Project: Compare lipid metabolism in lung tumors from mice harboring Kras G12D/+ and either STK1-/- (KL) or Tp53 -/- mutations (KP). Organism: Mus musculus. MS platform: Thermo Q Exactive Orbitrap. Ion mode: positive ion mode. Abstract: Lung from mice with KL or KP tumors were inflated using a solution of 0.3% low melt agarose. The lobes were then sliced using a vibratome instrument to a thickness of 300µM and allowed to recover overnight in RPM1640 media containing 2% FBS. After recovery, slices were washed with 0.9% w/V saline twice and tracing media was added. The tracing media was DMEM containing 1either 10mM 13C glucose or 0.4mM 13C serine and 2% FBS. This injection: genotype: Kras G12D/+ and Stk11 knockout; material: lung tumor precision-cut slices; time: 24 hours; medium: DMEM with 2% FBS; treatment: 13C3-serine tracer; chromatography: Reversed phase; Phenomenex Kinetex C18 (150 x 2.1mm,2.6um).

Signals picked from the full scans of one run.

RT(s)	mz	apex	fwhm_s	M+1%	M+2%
470	532.365	1.2e6	5	29	-
470	514.355	1.1e6	5	-	-
470	578.379	1.0e6	6	31	-
471	301.211	2.1e6	16	17	-
471	556.397	1.8e6	6	26	-
471	327.232	5.2e6	5	23	-
471	530.324	2.9e6	5	29	-
471	349.214	2.3e6	5	23	-
471	748.475	9.9e5	7	22	-
472	280.263	6.3e5	6	29	-
473	350.326	9.1e5	5	16	-
473	333.300	6.7e5	6	25	-
473	548.371	2.5e6	5	30	5
473	518.405	8.8e5	6	29	-
473	730.464	8.3e5	7	47	-
473	570.353	8.0e5	8	30	-
474	552.366	8.4e5	5	26	-
474	341.247	2.4e6	5	23	-
475	468.308	1.1e6	6	25	-
475	476.254	6.0e5	7	28	-
476	355.283	4.0e6	8	17	-
476	462.295	1.4e6	7	25	6
476	495.321	9.1e5	8	-	-
476	482.262	6.0e5	8	-	-
476	337.273	1.8e6	5	20	-
476	263.237	1.7e6	5	20	-
477	379.284	3.0e6	6	25	-
477	662.439	1.3e6	7	33	-
477	305.247	9.3e5	7	22	-
477	299.258	6.2e5	7	22	-
478	377.266	4.4e6	6	21	-
478	401.266	3.5e6	5	23	-
478	339.250	1.2e6	5	19	-
478	684.421	8.8e5	5	41	-
478	328.230	6.0e5	4	-	-
479	694.405	1.0e6	5	41	-
479	540.447	6.4e5	5	28	-
479	261.088	8.3e5	3	-	-
480	528.343	1.3e6	4	28	-
480	365.277	1.1e6	6	18	-
